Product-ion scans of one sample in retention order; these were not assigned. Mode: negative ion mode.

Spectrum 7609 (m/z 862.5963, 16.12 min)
61.0140 [87]
61.0172 [78]
119.9234 [69]
124.9928 [55]
210.2170 [71]
713.0441 [100]

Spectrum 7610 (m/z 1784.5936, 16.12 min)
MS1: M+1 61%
140.2611 [67]
173.2048 [59]
211.4346 [68]
302.1921 [100]
614.0644 [67]
955.9246 [87]

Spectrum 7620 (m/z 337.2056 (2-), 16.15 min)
60.7388 [5]
77.6674 [3]
82.3361 [4]
83.7074 [3]
94.2648 [3]
96.9589 [32]
164.2069 [4]
173.7379 [4]
216.8887 [11]
254.3075 [3]
266.9886 [4]
268.9847 [4]
276.9875 [5]
296.9966 [6]
316.9800 [15]
321.6973 [4]
337.2062 [100]

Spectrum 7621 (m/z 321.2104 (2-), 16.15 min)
61.0074 [5]
61.4571 [3]
89.0174 [2]
90.5921 [2]
93.4356 [3]
96.9590 [53]
156.5585 [3]
188.5692 [3]
245.9895 [3]
254.9855 [7]
256.1006 [3]
280.9836 [4]
300.9900 [8]
321.2105 [100]

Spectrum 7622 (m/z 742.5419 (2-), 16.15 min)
60.7214 [44]
101.2053 [21]
139.2732 [21]
142.3502 [25]
217.1990 [100]
254.5190 [27]
279.2332 [51]
370.4307 [23]

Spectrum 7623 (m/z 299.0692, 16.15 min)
58.8932 [5]
61.9478 [4]
152.9795 [5]
204.9889 [8]
213.0140 [11]
217.1790 [14]
217.2042 [10]
232.9839 [6]
238.9918 [6]
253.2530 [7]
257.0215 [100]
258.9998 [6]
278.9839 [43]
299.0687 [48]

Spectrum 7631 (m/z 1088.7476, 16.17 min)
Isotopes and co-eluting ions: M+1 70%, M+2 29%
79.0638 [32]
99.0473 [30]
133.8878 [30]
143.1187 [50]
155.0814 [66]
186.1251 [57]
197.1300 [100]
226.7678 [38]
256.2038 [58]
382.6905 [30]
591.5486 [29]
657.9542 [36]
709.8340 [48]
732.3821 [37]
1088.7412 [73]

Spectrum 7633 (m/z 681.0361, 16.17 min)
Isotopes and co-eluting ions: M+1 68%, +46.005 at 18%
61.0131 [100]
191.8160 [34]
229.0037 [38]
274.3374 [35]
681.0391 [96]

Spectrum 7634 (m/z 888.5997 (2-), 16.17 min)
177.5714 [20]
216.0584 [24]
218.8681 [22]
227.2006 [100]
290.4787 [23]
302.1914 [35]
774.4827 [31]
806.5179 [25]
863.8610 [24]
1622.9424 [24]

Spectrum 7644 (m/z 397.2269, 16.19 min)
60.8865 [8]
96.9590 [29]
215.2675 [20]
268.3197 [7]
302.1947 [8]
376.9846 [8]
397.2263 [100]

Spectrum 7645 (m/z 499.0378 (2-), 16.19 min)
61.0082 [33]
97.8312 [18]
140.5259 [17]
258.7899 [19]
304.3139 [17]
310.6722 [17]
420.7398 [20]
453.0345 [100]
466.6732 [19]

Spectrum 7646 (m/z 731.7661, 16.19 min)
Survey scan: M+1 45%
72.0175 [32]
113.9655 [27]
217.2276 [100]
355.8807 [30]
448.3216 [28]
458.3960 [27]

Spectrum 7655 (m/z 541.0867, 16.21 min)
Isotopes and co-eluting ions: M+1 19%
61.0100 [9]
134.9957 [4]
195.0232 [10]
213.0141 [70]
257.0051 [5]
302.1893 [11]
334.2608 [4]
497.0175 [7]
497.0965 [100]

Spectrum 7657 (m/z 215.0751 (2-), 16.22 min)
56.0123 [17]
60.6543 [16]
60.6573 [15]
76.2280 [16]
98.2607 [17]
125.8719 [39]
128.8882 [14]
128.9948 [37]
166.9917 [66]
182.8575 [34]
186.6342 [15]
194.9870 [100]
195.0056 [35]
197.1181 [16]
218.9355 [36]

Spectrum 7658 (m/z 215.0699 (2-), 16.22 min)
51.2823 [13]
61.0071 [28]
63.8497 [13]
96.4264 [16]
123.3332 [12]
125.6904 [14]
125.8726 [23]
128.9947 [24]
132.8750 [13]
166.9919 [44]
167.0081 [17]
182.8576 [14]
194.9870 [100]
195.0057 [24]

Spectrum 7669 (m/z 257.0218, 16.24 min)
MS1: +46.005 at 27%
61.0070 [18]
77.8987 [11]
92.9953 [18]
120.0274 [10]
126.1332 [9]
190.9946 [12]
209.1202 [13]
213.0146 [100]
216.9903 [34]
228.9911 [27]
231.0244 [10]
236.9964 [15]
257.0257 [86]

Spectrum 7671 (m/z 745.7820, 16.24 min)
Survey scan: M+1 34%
61.0045 [100]
121.9656 [61]
181.1506 [59]
182.1037 [57]
703.1717 [67]

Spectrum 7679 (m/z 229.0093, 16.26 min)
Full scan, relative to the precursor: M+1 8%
229.0092 [100]

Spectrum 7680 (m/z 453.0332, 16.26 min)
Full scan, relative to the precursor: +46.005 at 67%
61.0063 [19]
92.9943 [10]
143.0102 [21]
213.0140 [47]
239.0110 [9]
298.8658 [9]
370.6727 [7]
453.0340 [100]

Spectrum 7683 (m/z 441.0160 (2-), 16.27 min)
56.7651 [6]
59.5501 [6]
60.8317 [11]
64.7930 [6]
66.7562 [7]
71.6993 [7]
96.9591 [14]
121.2065 [6]
121.9378 [6]
215.6420 [28]
215.6672 [13]
239.2849 [7]
302.1674 [7]
441.0162 [100]
455.0025 [6]

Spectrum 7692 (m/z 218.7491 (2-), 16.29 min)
61.0053 [33]
74.1579 [27]
76.3932 [21]
94.0431 [21]
97.2610 [22]
140.9583 [21]
154.9922 [25]
170.9862 [55]
178.9915 [65]
191.2350 [21]
198.9820 [100]
198.9991 [60]
202.7203 [20]

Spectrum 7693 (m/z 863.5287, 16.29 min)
61.0118 [58]
61.0150 [81]
116.0283 [41]
213.0142 [95]
302.2370 [100]
519.9956 [42]
704.3397 [46]
761.1764 [44]
782.2609 [44]

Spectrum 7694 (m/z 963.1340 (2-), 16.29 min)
142.2609 [37]
143.8870 [36]
208.5722 [37]
210.0184 [73]
212.3883 [38]
225.1866 [39]
227.2020 [100]
286.2472 [39]
528.0613 [41]
849.0250 [51]
1309.9225 [49]

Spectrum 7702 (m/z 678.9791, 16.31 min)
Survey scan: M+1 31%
61.0143 [7]
81.9776 [3]
166.9918 [100]
314.9875 [16]
356.8446 [5]
358.3761 [3]
612.5955 [3]
678.9775 [11]

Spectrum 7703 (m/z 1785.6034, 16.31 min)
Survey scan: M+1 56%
127.0787 [22]
130.6837 [19]
160.9475 [18]
186.8501 [24]
279.2282 [19]
302.1856 [78]
466.2343 [24]
495.4619 [25]
539.4476 [100]
540.4553 [35]
557.4547 [39]
713.5806 [43]
864.3706 [23]
909.8330 [22]

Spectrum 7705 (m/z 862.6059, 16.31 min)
61.0133 [50]
61.0163 [93]
128.1345 [43]
213.0136 [100]
268.3201 [55]
302.1833 [97]
452.8822 [53]
713.5229 [57]
713.6414 [66]

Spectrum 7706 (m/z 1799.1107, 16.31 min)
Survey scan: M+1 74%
158.9250 [100]
183.3387 [40]
211.4873 [39]
290.9573 [44]
302.1833 [76]
537.3628 [56]
561.8029 [46]
713.6210 [76]
1076.8231 [52]
1652.7737 [47]

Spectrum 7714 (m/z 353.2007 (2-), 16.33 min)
50.7644 [3]
61.0064 [8]
96.9590 [38]
122.9742 [4]
133.2541 [3]
152.1779 [3]
251.5850 [3]
266.9868 [4]
292.9846 [3]
302.2380 [6]
312.9883 [4]
332.9922 [3]
353.2007 [100]

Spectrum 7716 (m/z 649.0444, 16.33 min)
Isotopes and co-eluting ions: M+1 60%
61.0072 [32]
195.8840 [15]
435.0197 [23]
448.8632 [16]
649.0420 [100]

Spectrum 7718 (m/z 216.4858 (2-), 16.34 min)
60.6572 [53]
61.9871 [40]
63.9484 [44]
125.8716 [69]
145.9191 [45]
166.9933 [44]
179.7559 [53]
191.4704 [44]
197.0027 [100]
199.6840 [44]
218.8698 [52]
218.8906 [96]
251.9489 [48]

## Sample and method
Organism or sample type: Mus musculus
MS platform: Thermo Q Exactive HF-X Orbitrap
Run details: extract: water/methanol/MTBE liquid-liquid partition; material: liver; genotype: wild type; method: reversed phase C18 lipidomics, positive/negative switching; strain: C57BL/6J; experimental factor(s): p53 +/+
Title: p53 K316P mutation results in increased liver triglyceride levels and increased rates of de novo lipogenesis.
